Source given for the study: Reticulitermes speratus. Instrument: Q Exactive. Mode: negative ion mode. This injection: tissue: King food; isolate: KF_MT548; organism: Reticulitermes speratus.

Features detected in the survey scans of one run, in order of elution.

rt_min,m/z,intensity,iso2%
7.73,229.875,2.8e4,-
7.73,529.807,2.2e4,-
7.73,379.938,1.8e4,-
7.73,550.803,1.8e4,-
7.73,521.218,1.8e4,-
7.73,469.799,1.6e4,-
7.73,456.792,1.6e4,-
7.73,313.240,1.5e4,-
7.73,478.857,1.5e4,-
7.73,480.993,1.5e4,-
7.73,411.842,1.3e4,-
7.73,240.904,1.2e4,-
7.73,391.874,1.1e4,-
7.73,256.894,1.1e4,-
7.73,232.926,1.0e4,-
7.73,233.937,9.1e3,-
7.76,369.872,8.2e3,-
7.78,482.792,3.2e4,-
7.78,304.909,3.0e4,-
7.78,362.866,1.2e4,-
7.78,583.749,1.0e4,-
7.78,475.782,1.0e4,-
7.78,502.765,8.8e3,-
7.78,422.839,8.4e3,-
7.81,286.911,1.1e4,-
7.85,335.926,8.0e3,-
7.90,279.165,1.7e4,-
7.90,481.368,1.3e4,-
8.01,421.842,1.5e4,-
8.04,417.289,1.1e4,-
8.04,451.846,8.7e3,-
8.06,482.793,2.8e4,-
8.06,308.866,2.1e4,-
8.06,518.834,9.5e3,-
8.06,371.097,9.0e3,-
8.06,457.102,8.8e3,-
8.06,342.817,8.4e3,-
8.14,378.983,8.5e3,-
8.23,535.809,8.4e3,-
8.29,261.852,1.3e4,-
8.29,453.861,1.1e4,-
8.32,235.921,9.2e3,-
8.43,231.872,8.4e3,-
8.48,353.203,3.2e4,-
8.54,573.793,8.3e3,-
8.60,407.829,8.4e3,-
8.62,500.788,8.0e4,-
8.62,469.784,7.7e4,-
8.62,511.796,4.5e4,-
8.62,529.806,3.8e4,-
8.62,502.783,2.5e4,-
8.62,465.790,2.1e4,-
8.62,525.811,9.6e3,-
8.67,308.866,1.9e4,-
8.76,465.823,8.8e3,-
8.79,251.149,1.2e4,-
8.82,369.872,9.1e3,-
8.89,478.820,9.4e3,-
8.91,510.802,8.0e3,-
8.97,397.229,1.2e4,-
8.97,283.915,8.7e3,-
8.97,567.775,8.4e3,-
8.99,591.766,8.4e3,-
9.02,660.714,7.2e4,-
9.02,511.795,6.5e4,-
9.02,469.784,6.2e4,-
9.02,500.788,4.5e4,-
9.02,529.806,2.5e4,-
9.02,509.801,1.9e4,-
9.02,539.788,1.5e4,-
9.02,371.097,8.2e3,-
9.02,508.801,8.0e3,-
9.05,321.222,9.3e3,-
9.12,353.898,1.5e4,-
9.17,433.831,9.5e3,-
9.22,573.793,8.6e3,-
9.22,396.840,8.0e3,-
9.25,742.907,8.2e3,-
9.27,605.740,9.9e3,-
9.27,407.829,9.5e3,-
9.30,648.919,1.0e4,-
9.32,291.867,8.1e3,-
9.36,369.872,9.7e3,-
9.41,379.158,9.6e3,-
9.49,277.146,2.1e4,-
9.56,475.782,1.1e4,-
9.59,482.792,3.3e4,-
9.59,537.752,2.7e4,-
9.59,484.793,2.1e4,-
9.59,337.879,1.8e4,-
9.59,308.866,1.7e4,-
9.59,321.891,1.4e4,-
9.59,471.118,9.3e3,-
9.59,408.863,8.0e3,-
9.62,286.911,8.0e3,-
9.65,379.842,8.8e3,-
9.65,440.889,8.1e3,-
9.76,424.800,8.5e3,-
9.78,582.750,1.4e4,-
9.89,482.793,3.1e4,-
9.89,308.866,2.4e4,-
9.89,326.832,1.9e4,-
9.89,350.913,1.5e4,-
9.89,424.836,1.1e4,-
9.89,396.840,9.8e3,-
9.89,461.808,9.4e3,-
9.89,478.781,8.1e3,-
9.91,618.770,1.0e4,-
9.91,522.780,9.8e3,-
9.95,511.796,4.7e4,-
9.95,371.097,8.6e3,-
9.98,409.148,1.0e4,-
9.98,466.798,8.6e3,-
10.01,361.169,1.4e4,-
10.01,342.838,1.0e4,-
10.01,328.986,8.7e3,-
10.04,491.827,1.1e4,-
10.04,248.923,1.1e4,-
10.04,369.872,8.9e3,-
10.04,475.852,8.7e3,-
10.09,229.938,8.1e4,-
10.09,236.930,7.1e4,-
10.09,320.866,6.8e4,-
10.09,262.860,6.8e4,-
10.09,339.860,6.4e4,-
10.09,334.866,6.3e4,-
10.09,274.860,6.2e4,-
10.09,290.855,6.0e4,-
10.09,534.804,5.9e4,-
10.09,475.812,5.4e4,-
10.09,584.749,4.8e4,-
10.09,237.931,4.4e4,-
10.09,360.883,4.3e4,-
10.09,416.849,4.2e4,-
10.09,440.795,3.9e4,-
10.09,344.867,3.6e4,-
10.09,479.806,3.5e4,-
10.09,493.822,3.5e4,-
10.09,336.881,3.1e4,-
10.09,342.827,2.9e4,-
10.09,568.775,2.8e4,-
10.09,454.794,2.8e4,-
10.09,486.792,2.7e4,-
10.09,334.882,2.7e4,-
10.09,344.855,2.6e4,-
10.15,634.742,8.2e3,-
10.19,308.866,2.1e4,-
10.19,470.816,1.1e4,-
10.19,235.921,9.1e3,-
10.19,424.800,8.0e3,-
10.22,535.809,9.2e3,-
10.25,395.132,9.6e3,-
10.25,430.853,8.5e3,-
10.31,459.336,1.3e4,-
10.37,411.010,9.2e3,-
10.39,393.174,1.1e4,-
10.39,372.903,1.0e4,-
10.39,434.168,8.7e3,-
10.39,534.786,8.4e3,-
10.39,423.165,8.3e3,-
10.46,375.846,6.1e4,-
10.46,519.782,1.2e4,-
10.46,347.874,9.8e3,-
10.46,703.268,9.7e3,-
10.46,788.981,9.5e3,-
10.46,558.799,9.1e3,-
10.46,496.160,8.7e3,-
10.46,346.058,8.3e3,-
10.49,298.248,1.6e4,-
10.49,618.770,8.9e3,-
10.49,418.848,8.7e3,-
10.49,511.820,8.0e3,-
10.52,557.838,8.4e3,-
10.52,500.811,8.1e3,-
10.55,327.182,9.1e3,-
10.55,313.166,8.8e3,-
10.55,407.190,8.2e3,-
10.57,518.835,8.6e3,-
10.64,349.907,9.8e3,-
10.67,249.151,3.2e4,-
10.69,657.721,8.0e4,-
10.69,496.793,6.3e4,-
10.69,455.805,5.8e4,-
10.69,379.866,4.8e4,-
10.69,504.784,4.7e4,-
10.69,377.864,2.7e4,-
10.69,494.793,2.5e4,-
10.69,553.745,2.2e4,-
10.69,348.872,2.0e4,-
10.69,503.807,2.0e4,-
10.69,392.872,1.7e4,-
10.69,537.771,1.1e4,-
10.69,651.735,1.0e4,-
10.69,412.855,1.0e4,-
10.69,515.791,9.5e3,-
10.77,438.817,1.1e4,-
10.77,450.870,9.6e3,-
10.77,283.914,8.6e3,-
10.77,381.207,8.2e3,-
10.81,508.802,5.7e4,-
10.81,363.878,4.8e4,-
10.81,346.866,3.2e4,-
10.81,338.876,2.8e4,-
10.81,274.860,2.8e4,-
10.81,290.855,2.7e4,-
10.81,650.735,2.7e4,-
10.81,497.792,2.4e4,-
10.81,360.883,2.4e4,-
10.81,246.865,1.7e4,-
10.81,442.169,1.3e4,-
10.81,363.958,1.0e4,-
10.81,464.804,9.2e3,-
10.83,297.245,6.6e4,-
10.86,434.896,9.5e3,-
10.86,417.288,8.6e3,-
10.96,656.719,2.8e4,-
10.96,295.229,1.9e4,-
10.96,445.853,9.9e3,-
10.96,550.760,8.7e3,-
10.96,568.776,8.0e3,-
10.98,416.341,1.4e4,-
10.98,432.000,8.2e3,-
11.01,350.870,9.7e3,-
11.03,340.838,2.5e4,-
11.03,341.198,1.1e4,-
11.03,588.768,1.1e4,-
11.03,481.796,9.8e3,-
11.03,473.840,8.3e3,-
11.03,317.919,8.0e3,-
11.06,500.282,1.7e4,-
11.06,408.825,1.1e4,-
11.06,405.867,8.9e3,-
11.06,525.774,8.5e3,-
11.11,361.013,1.1e4,-
11.17,366.907,7.3e4,-
11.17,557.837,6.0e4,-
11.17,232.932,5.5e4,-
11.17,494.793,4.8e4,-
11.17,320.866,4.0e4,-
11.17,346.866,3.9e4,-
11.17,455.805,2.7e4,-
11.17,229.938,2.6e4,-
11.17,533.778,2.3e4,-
11.17,466.796,2.0e4,-
11.17,482.793,1.9e4,-
11.17,364.876,1.7e4,-
11.17,521.816,1.7e4,-
11.17,591.765,1.3e4,-
11.17,433.831,1.1e4,-
11.17,434.822,1.0e4,-
11.17,381.861,8.3e3,-
11.17,573.792,8.2e3,-
11.21,537.752,2.2e4,-
11.25,476.281,3.5e4,-
11.25,575.791,8.1e3,-
11.30,305.911,9.9e3,-
11.30,535.809,9.7e3,-
11.30,240.912,9.5e3,-
11.32,341.882,8.4e3,-
11.32,248.962,8.1e3,-
11.32,310.995,8.0e3,-
11.41,557.837,8.0e4,-
11.41,350.860,7.6e4,-
11.41,509.800,7.1e4,-
11.41,496.793,5.5e4,-
11.41,525.811,4.6e4,-
11.41,432.823,4.5e4,-
11.41,416.849,4.1e4,-
11.41,494.793,3.6e4,-
11.41,274.860,3.3e4,-
11.41,361.892,3.0e4,-
11.41,792.903,2.8e4,-
11.41,290.855,2.8e4,-
11.41,338.876,2.5e4,-
11.41,346.866,2.2e4,-
11.41,475.812,2.1e4,-
11.41,225.961,1.3e4,-
11.41,381.861,1.2e4,-
11.41,453.809,9.7e3,-
11.41,470.815,9.6e3,-
11.41,441.811,9.3e3,-
11.41,724.915,9.3e3,-
11.41,648.920,8.5e3,-
11.41,241.947,8.1e3,-
11.41,651.735,8.0e3,-
11.44,435.821,8.2e3,-
11.48,434.871,8.6e3,-
11.50,698.916,2.8e4,34
11.53,469.784,7.0e4,-
11.53,511.796,6.6e4,-
11.53,500.788,3.9e4,-
11.53,529.806,3.2e4,-
11.53,794.900,8.6e3,-
11.66,348.861,8.1e4,-
11.66,469.784,6.3e4,-
11.66,511.795,5.8e4,-
11.66,500.788,3.3e4,-
11.66,320.866,9.6e3,-
11.70,308.908,8.0e3,-
11.77,308.866,1.9e4,-
11.77,618.770,1.1e4,-
11.77,605.740,9.1e3,-
11.85,494.793,8.1e4,-
11.85,379.866,4.8e4,-
11.85,504.784,4.5e4,-
11.85,432.823,4.3e4,-
11.85,416.849,4.1e4,-
11.85,363.878,3.7e4,-
11.85,338.876,3.4e4,-
11.85,290.855,3.2e4,-
11.85,274.860,2.8e4,-
11.85,351.870,2.5e4,-
11.85,521.816,2.5e4,-
11.85,475.813,2.2e4,-
11.85,650.736,2.0e4,-
11.85,515.790,1.9e4,-
11.85,584.750,1.8e4,-
11.85,278.855,1.5e4,-
11.85,262.859,1.5e4,-
11.85,478.820,1.4e4,-
11.85,568.775,1.3e4,-
11.85,483.798,1.3e4,-
11.85,538.802,1.1e4,-
11.85,428.828,1.0e4,-
11.85,462.807,9.8e3,-
11.85,364.874,9.4e3,-
11.89,420.823,1.5e4,-
11.89,489.813,8.9e3,-
11.93,337.208,3.5e4,-
11.93,339.860,8.9e3,-
11.99,485.844,8.7e3,-
12.02,525.775,8.2e3,-
12.04,528.277,2.1e4,-
12.07,369.303,1.9e4,-
12.07,418.848,8.9e3,-
12.07,485.133,8.8e3,-
12.10,407.190,1.2e4,-
12.10,562.819,8.1e3,-
12.14,391.874,8.6e3,-
12.17,433.831,8.2e3,-
12.19,660.714,3.0e4,-
12.19,456.791,8.1e3,-
12.27,359.976,1.1e4,-
12.27,363.958,8.9e3,-
12.30,504.277,1.5e4,-
12.41,445.834,1.3e4,-
12.41,537.787,8.8e3,-
12.56,433.831,9.4e3,-
12.64,540.334,1.2e4,-
12.64,379.158,9.3e3,-
12.67,469.784,4.6e4,-
12.67,511.796,3.9e4,-
12.67,500.788,2.4e4,-
12.67,465.789,1.5e4,-
12.75,423.164,1.1e4,-
12.77,381.234,1.8e4,-
12.80,618.770,8.8e3,-
12.82,249.068,1.7e4,-
12.82,407.829,1.0e4,-
12.82,479.806,9.9e3,-
12.85,511.796,5.1e4,-
12.85,469.784,4.7e4,-
12.85,465.790,1.3e4,-
12.85,372.903,9.9e3,-
12.88,418.848,8.6e3,-
12.93,337.890,7.9e3,-
12.97,277.013,8.0e3,-
13.13,304.917,7.6e4,-
13.13,421.842,3.0e4,-
13.13,299.004,2.9e4,-
13.13,355.850,2.8e4,-
13.13,433.874,2.3e4,-
13.13,525.774,2.2e4,-
13.13,258.953,2.0e4,-
13.13,442.885,2.0e4,-
13.13,278.989,1.8e4,-
13.13,339.841,1.7e4,-
13.13,375.880,1.6e4,-
13.13,286.910,1.4e4,-
13.13,242.177,1.3e4,-
13.13,229.072,1.3e4,-
13.16,535.809,8.9e3,-
13.18,425.261,1.1e4,-
13.18,486.816,8.3e3,-
13.21,529.806,4.2e4,-
13.33,504.783,7.1e4,-
13.33,507.802,6.8e4,-
13.33,350.860,6.7e4,-
13.33,366.908,6.5e4,-
13.33,494.793,3.7e4,-
13.33,482.815,3.7e4,-
13.33,338.876,2.2e4,-
13.33,453.809,2.1e4,-
13.33,355.102,1.6e4,-
13.33,617.772,1.4e4,-
13.33,342.826,1.3e4,-
13.33,552.782,1.2e4,-
13.33,339.860,1.2e4,-
13.33,543.769,1.1e4,-
13.33,454.792,9.8e3,-
